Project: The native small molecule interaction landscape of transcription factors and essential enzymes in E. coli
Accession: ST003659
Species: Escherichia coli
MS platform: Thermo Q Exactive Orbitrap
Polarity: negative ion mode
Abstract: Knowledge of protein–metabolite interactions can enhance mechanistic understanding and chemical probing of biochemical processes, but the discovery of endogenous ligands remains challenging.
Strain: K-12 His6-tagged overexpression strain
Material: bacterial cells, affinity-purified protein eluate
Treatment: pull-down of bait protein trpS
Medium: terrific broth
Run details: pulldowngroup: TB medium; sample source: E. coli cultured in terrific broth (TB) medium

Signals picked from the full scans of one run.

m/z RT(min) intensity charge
317.124 5.23 1.8e4 -
218.851 5.23 1.7e4 -
257.239 5.23 1.7e4 -
338.795 5.23 1.7e4 -
212.092 5.23 1.7e4 -
193.050 5.23 1.6e4 -
343.139 5.23 1.5e4 -
135.080 5.23 1.3e4 -
112.039 5.25 4.7e4 -
278.828 5.28 2.0e4 -
275.150 5.28 1.7e4 -
281.139 5.28 1.5e4 -
144.102 5.30 2.0e4 -
271.155 5.30 1.5e4 -
168.056 5.30 1.4e4 -
157.068 5.30 1.3e4 -
158.089 5.32 2.1e4 -
387.202 5.32 1.7e4 -
149.096 5.32 1.5e4 -
186.084 5.32 1.3e4 -
331.283 5.34 2.2e4 -
178.071 5.34 1.7e4 -
193.086 5.36 2.6e4 -
237.134 5.36 1.8e4 -
223.097 5.36 1.6e4 -
233.190 5.36 1.6e4 -
179.107 5.36 1.2e4 -
300.810 5.38 2.1e4 -
109.028 5.38 1.8e4 -
197.986 5.38 1.4e4 -
250.144 5.38 1.3e4 -
204.945 5.40 2.5e4 -
255.160 5.40 2.1e4 -
189.127 5.40 1.7e4 -
206.897 5.40 1.5e4 -
107.049 5.40 1.2e4 -
210.113 5.42 1.6e4 -
172.105 5.45 2.6e4 -
176.894 5.45 2.5e4 -
285.098 5.45 1.7e4 -
163.078 5.47 1.8e4 -
168.102 5.49 2.0e4 -
269.077 5.49 1.7e4 -
202.108 5.49 1.5e4 -
244.874 5.53 5.7e4 -
311.186 5.55 1.3e5 -
179.074 5.55 9.0e4 -
215.164 5.55 5.6e4 -
166.956 5.59 2.5e4 -
350.839 5.59 1.9e4 -
225.185 5.59 1.5e4 -
122.966 5.61 6.9e4 -
150.008 5.61 2.6e4 -
181.049 5.61 2.1e4 -
226.006 5.61 2.0e4 -
150.956 5.61 2.0e4 -
249.098 5.61 1.9e4 -
234.932 5.61 1.9e4 -
210.113 5.61 1.4e4 -
284.867 5.64 4.7e4 -
224.915 5.64 1.8e4 -
160.083 5.66 2.7e4 -
161.063 5.66 2.3e4 -
144.974 5.66 2.1e4 -
242.103 5.66 1.5e4 -
221.117 5.66 1.5e4 -
218.895 5.66 1.4e4 -
277.144 5.68 7.3e4 -
184.967 5.68 5.0e4 -
189.127 5.68 1.6e4 -
334.896 5.70 8.0e4 -
188.938 5.70 5.8e4 -
440.860 5.70 2.7e4 -
147.080 5.70 1.8e4 -
400.867 5.72 5.9e4 -
294.903 5.72 3.9e4 -
140.977 5.72 2.6e4 -
327.254 5.72 2.4e4 -
506.831 5.72 2.0e4 -
327.145 5.72 1.8e4 -
256.926 5.74 2.1e4 -
305.124 5.74 1.7e4 -
194.988 5.74 1.7e4 -
315.181 5.74 1.6e4 -
118.941 5.74 1.6e4 -
290.893 5.74 1.5e4 -
303.108 5.74 1.4e4 -
244.985 5.76 1.1e5 -
180.988 5.76 7.4e4 -
296.919 5.76 2.3e4 -
251.128 5.76 1.5e4 -
137.096 5.76 1.5e4 -
341.197 5.78 1.9e4 -
163.078 5.81 2.2e4 -
456.803 5.81 1.9e4 -
135.080 5.81 1.5e4 -
190.954 5.83 2.9e4 -
390.831 5.83 2.4e4 -
190.980 5.83 1.8e4 -
127.013 5.83 1.7e4 -
389.181 5.83 1.4e4 -
187.115 5.85 1.4e4 -
254.103 5.87 2.3e4 -
330.308 5.87 1.5e4 -
206.949 5.89 1.9e4 -
233.190 5.89 1.6e4 -
175.086 5.91 2.3e4 -
225.185 5.91 1.5e4 -
109.039 5.91 1.4e4 -
168.056 5.95 2.2e4 -
230.945 5.95 1.7e4 -
221.066 5.95 1.7e4 -
281.139 5.95 1.6e4 -
227.055 5.95 1.6e4 -
145.068 5.98 1.8e4 -
223.097 5.98 1.7e4 -
237.113 6.00 4.0e4 -
433.244 6.02 1.8e4 -
144.990 6.02 1.5e4 -
125.899 6.04 1.2e5 -
271.191 6.04 5.7e4 -
205.071 6.04 4.6e4 -
175.024 6.04 3.9e4 -
242.066 6.04 3.7e4 -
293.124 6.04 2.0e4 -
253.082 6.04 2.0e4 -
233.066 6.04 1.8e4 -
269.175 6.04 1.8e4 -
257.066 6.04 1.8e4 -
207.102 6.04 1.6e4 -
289.093 6.04 1.5e4 -
160.060 6.06 1.2e5 -
162.981 6.06 1.9e4 -
263.113 6.06 1.8e4 -
194.988 6.06 1.8e4 -
231.050 6.06 1.6e4 -
195.065 6.08 2.3e4 -
154.964 6.08 1.6e4 -
209.081 6.10 2.1e4 -
249.098 6.10 1.8e4 -
193.035 6.12 2.4e4 -
204.087 6.12 1.8e4 -
130.991 6.12 1.7e4 -
144.073 6.12 1.4e4 -
166.993 6.14 6.0e4 -
162.018 6.14 2.2e4 -
205.034 6.14 1.6e4 -
135.029 6.17 6.7e4 -
163.024 6.17 4.4e4 -
166.983 6.17 3.5e4 -
210.931 6.17 2.0e4 -
212.092 6.17 1.8e4 -
235.953 6.19 8.2e4 -
191.019 6.19 7.2e4 -
270.207 6.19 6.0e4 -
191.055 6.19 4.7e4 -
313.931 6.19 3.8e4 -
368.870 6.19 3.3e4 -
210.040 6.19 2.1e4 -
153.966 6.21 2.4e4 -
219.050 6.21 2.0e4 -
132.922 6.21 1.7e4 -
235.082 6.21 1.6e4 -
327.181 6.23 8.0e4 -
297.170 6.23 3.1e4 -
176.935 6.23 3.0e4 -
209.118 6.23 2.0e4 -
154.013 6.23 1.7e4 -
281.139 6.23 1.7e4 -
196.894 6.27 4.1e4 -
290.893 6.27 3.7e4 -
172.974 6.27 2.2e4 -
123.080 6.27 2.1e4 -
109.028 6.27 1.7e4 -
295.831 6.29 4.6e4 -
196.884 6.29 2.6e4 -
357.228 6.29 2.2e4 -
211.060 6.29 1.9e4 -
251.128 6.29 1.7e4 -
256.846 6.31 6.6e4 -
218.852 6.31 3.7e4 -
131.016 6.31 2.8e4 -
185.111 6.31 2.0e4 -
236.979 6.36 9.4e4 -
255.196 6.36 6.5e4 -
398.761 6.36 3.7e4 -
307.155 6.36 2.6e4 -
316.779 6.36 1.8e4 -
125.899 6.38 8.5e4 -
218.104 6.38 7.3e4 -
400.762 6.38 5.0e4 -
337.796 6.38 4.8e4 -
334.797 6.38 4.5e4 -
270.888 6.38 4.5e4 -
116.894 6.38 3.9e4 -
351.860 6.38 3.6e4 -
146.992 6.38 3.6e4 -
397.762 6.38 3.2e4 -
399.762 6.38 2.5e4 -
396.762 6.38 2.3e4 -
